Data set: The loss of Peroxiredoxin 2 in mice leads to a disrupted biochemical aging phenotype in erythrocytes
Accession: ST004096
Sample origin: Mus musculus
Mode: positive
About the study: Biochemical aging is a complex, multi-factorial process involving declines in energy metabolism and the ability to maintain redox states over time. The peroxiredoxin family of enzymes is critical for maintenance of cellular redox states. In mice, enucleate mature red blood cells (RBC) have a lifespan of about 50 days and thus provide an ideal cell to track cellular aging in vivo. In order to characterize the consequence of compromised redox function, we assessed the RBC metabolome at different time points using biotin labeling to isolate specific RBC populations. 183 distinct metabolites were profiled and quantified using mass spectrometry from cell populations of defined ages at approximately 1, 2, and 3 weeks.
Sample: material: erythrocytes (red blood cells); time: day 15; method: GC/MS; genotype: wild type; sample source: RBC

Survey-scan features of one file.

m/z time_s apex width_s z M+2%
114.2 372 2.7e5 2 - -
290.6 372 2.5e5 2 - -
63.0 372 1.9e5 1 - -
175.1 372 1.8e5 1 - -
202.9 372 1.8e5 2 - -
164.0 372 1.5e5 1 - -
66.0 372 1.5e5 2 - -
229.2 372 1.3e5 1 - -
113.0 372 1.2e5 2 - -
125.9 372 1.2e5 2 - -
219.4 372 1.2e5 2 - -
214.0 372 1.0e5 1 - -
201.7 372 9.5e4 2 - -
187.2 372 8.7e4 1 - -
186.3 372 6.9e4 2 - -
157.3 372 6.8e4 1 - -
158.3 373 1.3e5 1 - -
218.2 373 8.8e4 1 - -
141.2 373 1.0e5 1 - -
69.1 374 3.2e5 2 - -
126.5 374 3.2e5 1 - -
56.1 374 2.2e5 2 - -
159.8 374 1.1e5 2 - -
99.1 374 1.0e5 1 - -
144.2 374 7.0e4 1 - -
128.1 374 1.9e5 2 - -
54.2 374 7.8e4 1 - -
100.1 374 2.3e5 1 - -
169.6 374 1.9e5 1 - -
114.1 374 1.4e5 1 - -
143.2 374 1.2e5 1 - -
160.3 374 8.5e4 2 - -
208.9 375 9.2e4 2 - -
282.2 375 6.4e4 2 - -
120.1 375 6.4e4 2 - -
197.2 375 1.1e5 1 - -
206.4 377 9.1e4 1 - -
148.6 377 8.0e4 2 - -
174.2 377 7.2e4 1 - -
280.8 379 9.9e4 3 - -
68.5 379 8.4e4 2 - -
86.1 379 6.4e4 4 - -
221.1 379 1.1e5 2 - -
131.1 379 7.8e4 5 - -
114.3 379 6.3e4 1 - -
189.2 380 1.7e5 1 - -
188.3 380 1.3e5 1 - -
221.4 380 1.2e5 1 - -
149.2 380 9.8e4 2 - -
190.2 380 9.4e4 1 - -
175.4 380 6.5e4 1 - -
150.1 380 6.5e4 1 - -
191.2 380 1.3e5 2 - -
146.2 380 9.9e4 2 - -
341.1 380 6.7e4 4 - -
93.2 380 6.7e4 1 - -
96.1 381 8.7e4 2 - -
206.1 382 9.9e4 1 - -
56.4 382 7.9e4 2 - -
169.3 382 1.2e5 1 - -
132.9 382 6.5e4 1 - -
206.4 383 1.0e5 2 - -
299.1 384 1.2e5 7 - -
151.1 385 1.9e5 2 - -
133.0 385 1.1e5 2 - -
192.2 385 8.9e4 2 - -
314.8 385 6.9e4 1 - -
167.8 385 6.5e4 1 - -
266.1 385 1.7e5 1 - -
174.1 385 1.6e5 1 1 -
100.0 385 1.0e5 2 - -
221.2 385 8.3e4 1 1 -
267.2 385 7.6e4 2 - -
155.0 385 7.0e4 2 - -
85.9 385 6.5e4 2 - -
177.9 385 1.3e5 2 - -
315.3 385 1.0e5 2 - -
101.1 385 6.7e4 2 - -
341.1 386 9.5e4 3 - -
141.3 386 2.5e5 1 - -
281.1 386 1.4e5 3 - -
216.1 386 1.1e5 1 - -
140.3 386 8.0e4 1 - -
59.1 386 7.5e4 1 - -
66.1 386 6.5e4 3 - -
197.2 387 7.1e4 1 - -
111.8 387 3.0e5 1 - -
78.0 387 7.4e4 2 - -
209.2 387 2.8e5 1 1 -
54.1 387 2.2e5 1 - -
340.2 387 1.3e5 3 - -
152.1 387 1.3e5 1 1 -
97.1 387 1.1e5 1 - -
126.1 387 1.1e5 1 - -
167.0 387 1.0e5 1 - -
81.1 387 1.0e5 1 - -
133.3 387 9.0e4 1 - -
83.3 387 7.7e4 2 - -
127.1 387 7.4e4 2 - -
80.1 387 6.3e4 2 - -
68.1 388 3.0e5 1 - -
325.1 388 2.6e5 1 - -
70.1 388 2.5e5 1 - -
84.1 388 2.4e5 1 - -
58.1 388 2.1e5 1 - -
148.1 388 1.9e5 2 - -
82.1 388 1.8e5 1 - -
110.1 388 1.8e5 1 - -
208.1 388 1.7e5 3 - -
195.2 388 1.7e5 1 1 -
57.2 388 1.6e5 1 - -
55.1 388 1.5e5 1 - -
223.2 388 1.5e5 2 - -
71.3 388 1.3e5 1 - -
326.1 388 1.2e5 2 - -
67.1 388 1.1e5 1 - -
149.1 388 9.4e4 2 - -
326.9 388 8.0e4 2 - -
111.0 388 1.8e5 2 - -
324.6 388 1.5e5 1 - -
428.5 388 1.1e5 1 - -
146.2 388 1.1e5 2 - -
206.3 389 1.0e5 4 - -
188.1 389 7.4e4 1 - -
70.9 390 7.0e4 2 - -
59.0 390 8.6e4 1 - -
173.0 390 7.2e4 2 - -
191.1 392 9.9e4 5 - -
120.0 392 7.4e4 3 - -
110.6 392 8.4e4 2 - -
117.1 392 6.7e4 2 - -
267.2 392 3.0e5 1 1 17
77.0 392 3.0e5 2 - -
213.3 392 2.6e5 1 1 -
97.1 392 2.6e5 1 - -
140.1 392 2.5e5 1 - -
56.1 392 1.6e5 2 - -
98.1 392 1.2e5 1 - -
96.1 392 9.9e4 2 - -
86.1 392 9.0e4 1 - -
76.0 392 8.6e4 2 - -
177.1 392 8.4e4 1 - -
82.1 392 7.3e4 2 - -
95.1 392 7.3e4 1 - -
212.3 392 7.1e4 1 - -
198.2 392 7.1e4 1 - -
253.2 392 6.9e4 2 - -
205.9 393 9.0e4 2 - -
81.1 393 8.8e4 1 - -
104.2 393 8.5e4 1 - -
69.9 393 7.4e4 2 - -
84.2 393 6.5e4 2 - -
192.1 393 7.3e4 11 - -
131.1 393 7.1e4 2 - -
146.3 394 7.4e4 5 - -
206.2 395 8.8e4 4 - -
144.9 395 6.6e4 1 - -
281.2 395 2.1e5 2 1 18
308.1 395 1.0e5 1 - -
299.2 397 8.3e4 2 - -
146.4 397 1.1e5 2 - -
68.5 397 7.0e4 2 - -
466.1 398 1.4e5 2 1 -
132.9 398 8.5e4 2 - -
281.1 399 2.6e5 1 1 -
468.2 399 6.4e4 1 - -
96.2 399 6.9e4 2 - -
280.4 399 6.9e4 2 - -
285.1 399 6.7e4 2 - -
72.3 399 1.7e5 3 - -
267.1 399 9.2e4 1 1 -
221.3 399 8.1e4 1 - -
150.9 399 6.6e4 2 - -
188.2 400 7.3e4 1 - -
192.2 402 6.6e4 4 - -
206.5 402 1.2e5 2 - -
146.1 402 6.6e4 3 - -
120.2 403 6.5e4 2 - -
187.8 403 8.1e4 1 - -
126.0 403 6.6e4 1 - -
78.1 404 7.2e4 1 - -
96.1 404 7.7e4 1 - -
133.1 404 7.2e4 2 - -
76.2 405 1.3e5 1 - -
412.2 405 7.9e4 1 - -
149.1 405 7.7e4 2 - -
298.5 405 7.4e4 1 - -
71.0 405 7.2e4 3 - -
222.2 405 6.9e4 1 - -
410.1 405 3.1e5 1 - -
191.0 405 2.9e5 2 - -
204.8 405 2.4e5 2 - -
280.3 405 2.1e5 1 - -
151.1 405 2.0e5 1 1 -
221.1 405 1.9e5 1 - -
193.1 405 1.8e5 2 1 18
283.1 405 1.7e5 1 1 -
265.1 405 1.6e5 1 - -
282.1 405 1.6e5 3 - -
411.2 405 1.6e5 2 1 -
59.1 405 1.1e5 3 - -
189.2 405 1.0e5 1 - -
186.2 405 9.4e4 2 - -
203.3 405 9.1e4 2 - -
190.1 405 7.9e4 1 - -
192.1 405 7.3e4 4 - -
267.1 405 6.7e4 2 - -
252.1 405 6.6e4 1 - -
225.2 406 1.9e5 1 - -
229.2 406 1.5e5 1 1 19
146.0 406 1.4e5 2 - -
232.2 406 1.0e5 1 - -
226.1 406 8.3e4 2 - -
224.2 406 7.1e4 2 - -
250.0 406 6.6e4 2 - -
58.0 406 6.8e4 3 - -
249.1 406 1.4e5 2 - -
322.1 406 1.2e5 2 - -
167.2 406 1.0e5 2 - -
210.1 406 9.6e4 3 - -
204.2 406 9.0e4 4 - -
131.1 406 8.6e4 4 - -
301.1 406 7.6e4 3 1 24
168.1 407 3.0e5 2 1 -
211.1 407 1.9e5 1 - -
300.2 407 1.7e5 1 - -
298.1 407 1.1e5 2 - -
248.3 407 9.9e4 3 - -
234.1 407 8.3e4 1 - -
145.1 407 6.3e4 1 - -
205.5 407 1.7e5 3 - -
100.1 407 1.7e5 1 - -
69.0 407 1.3e5 4 - -
144.1 407 9.4e4 3 - -
70.1 407 1.2e5 1 - -
99.4 407 8.5e4 3 - -
186.1 407 8.2e4 1 - -
144.3 407 7.7e4 1 - -
188.3 408 6.5e4 4 - -
68.6 409 8.5e4 2 - -
149.1 409 6.6e4 2 - -
86.1 409 2.3e5 1 - -
86.7 410 6.9e4 2 - -
133.2 411 7.2e4 2 - -
96.0 411 6.5e4 6 - -
281.1 412 1.7e5 2 - -
267.0 412 1.2e5 1 1 -
206.3 412 8.8e4 3 - -
221.2 413 1.1e5 2 - -
191.3 413 9.3e4 3 - -
66.2 413 6.7e4 1 - -
217.6 414 3.0e5 1 - -
278.2 414 2.3e5 2 - -
279.3 414 8.2e4 1 - -
306.2 414 7.6e4 1 1 -
188.1 415 2.9e5 1 - -
133.1 415 1.8e5 2 1 29
216.1 415 1.6e5 1 - -
208.2 415 1.5e5 3 - -
131.1 415 1.5e5 2 - -
116.2 415 1.4e5 1 - -
189.3 415 1.2e5 1 - -
193.1 415 8.2e4 4 - -
103.1 415 7.9e4 1 - -
203.2 415 2.8e5 1 - -
113.0 415 2.3e5 2 - -
117.1 415 1.5e5 1 1 -
202.2 415 1.4e5 2 - -
132.1 415 1.1e5 1 - -
86.1 415 9.6e4 2 - -
98.9 415 9.2e4 2 - -
114.0 415 8.6e4 1 - -
115.3 415 8.5e4 2 - -
84.1 415 8.1e4 2 - -
299.2 415 6.9e4 2 1 -
237.7 415 6.5e4 1 - -
98.0 415 6.4e4 2 - -
101.0 415 6.3e4 1 - -
59.1 415 1.8e5 2 1 27
181.1 415 1.3e5 1 - -
182.2 415 1.2e5 1 - -
71.3 415 9.0e4 1 - -
58.1 415 8.8e4 2 - -
201.4 415 8.1e4 2 - -
57.2 415 7.8e4 2 - -
226.1 415 7.5e4 1 - -
56.1 415 7.4e4 1 - -
67.9 415 6.4e4 1 - -
85.2 415 6.4e4 1 - -
244.2 415 1.2e5 1 1 -
167.1 415 8.0e4 2 - -
127.8 415 6.5e4 1 - -
96.2 416 6.9e4 3 - -
209.2 416 9.8e4 2 - -
116.7 416 7.1e4 1 - -
215.2 417 1.3e5 2 1 -
206.4 417 8.7e4 2 - -
221.2 417 9.0e4 2 - -
225.1 418 6.9e4 1 - -
222.2 418 6.3e4 1 - -
191.1 419 1.4e5 1 - -
66.0 419 7.3e4 3 - -
56.2 419 6.3e4 1 - -
146.4 420 7.9e4 4 - -
149.1 420 7.7e4 2 - -
299.0 421 6.3e4 1 - -
204.3 421 6.3e4 1 - -
205.9 422 6.4e4 2 - -
115.0 422 8.5e4 2 - -
71.0 422 7.8e4 2 - -
221.2 422 7.6e4 1 - -
98.2 422 6.9e4 2 - -
172.2 422 1.7e5 1 - -
100.2 422 1.4e5 1 - -
58.1 422 1.4e5 2 - -
69.1 422 1.2e5 3 - -
125.9 422 1.1e5 2 - -
126.3 422 8.9e4 2 - -
130.2 422 8.0e4 1 - -
173.3 422 6.9e4 1 - -
74.2 423 1.1e5 2 - -
117.2 423 1.1e5 2 - -
215.2 423 9.0e4 1 - -
56.2 423 7.2e4 2 - -
299.3 423 8.9e4 1 - -
206.6 424 1.4e5 2 - -
280.8 424 7.8e4 1 - -
76.1 424 7.5e4 4 - -
98.7 425 8.3e4 2 - -
155.1 425 9.0e4 1 - -
99.3 425 6.8e4 1 - -
65.9 425 7.6e4 2 - -
205.0 425 6.5e4 1 - -
267.2 426 6.9e4 1 - -
193.1 426 6.9e4 2 - -
208.2 426 1.3e5 5 - -
97.1 426 8.2e4 1 - -
120.1 426 7.1e4 3 - -
68.1 426 7.0e4 2 - -
77.1 426 2.9e5 2 - -
56.1 426 1.5e5 3 - -
98.2 426 1.0e5 1 - -
296.3 426 1.0e5 2 - -
209.1 426 9.0e4 2 - -
82.2 426 6.4e4 2 - -
111.3 426 1.7e5 2 - -
117.2 427 3.0e5 1 1 16
68.8 427 1.0e5 4 - -
101.1 427 8.7e4 1 - -
145.7 427 8.7e4 1 - -
291.3 427 1.6e5 1 - -
221.3 427 1.1e5 2 - -
217.4 427 1.0e5 1 - -
57.1 427 9.2e4 1 - -
100.0 427 8.3e4 2 - -
133.0 427 7.9e4 1 - -
292.4 427 7.2e4 2 - -
85.2 427 6.8e4 2 - -
75.9 427 6.8e4 2 - -
147.9 427 6.3e4 2 - -
72.1 427 2.0e5 1 - -
220.9 427 1.3e5 1 - -
58.0 427 7.6e4 2 - -
282.1 428 7.8e4 1 - -
131.3 430 7.9e4 2 - -
133.1 430 8.6e4 3 - -
266.9 430 7.6e4 1 - -
146.3 430 6.8e4 3 - -
222.9 431 8.5e4 2 - -
74.1 431 8.4e4 6 - -
315.2 431 7.5e4 2 - -
72.3 431 1.3e5 3 - -
221.2 431 1.1e5 1 - -
89.1 431 7.7e4 1 - -
192.1 431 7.1e4 3 - -
310.8 431 6.4e4 1 - -
76.6 432 9.1e4 2 - -
86.1 432 2.0e5 1 - -
149.1 433 7.6e4 4 - -
191.0 434 7.4e4 2 - -
74.0 435 6.6e4 2 - -
282.2 435 1.3e5 1 - -
125.2 435 8.1e4 1 - -
97.1 435 8.7e4 1 - -
56.1 435 7.6e4 2 - -
96.1 435 7.5e4 3 - -
78.0 435 6.9e4 1 - -
267.2 435 6.4e4 1 - -
76.2 436 7.4e4 3 - -
112.2 436 1.0e5 1 - -
146.6 436 1.2e5 2 - -
59.1 436 7.3e4 3 - -
192.1 437 7.5e4 3 - -
58.0 437 8.8e4 2 - -
373.0 438 2.3e5 2 1 20
206.3 438 9.7e4 3 - -
86.1 438 1.1e5 2 - -
74.2 438 8.0e4 5 - -
149.1 438 7.5e4 5 - -
206.6 439 1.1e5 1 - -
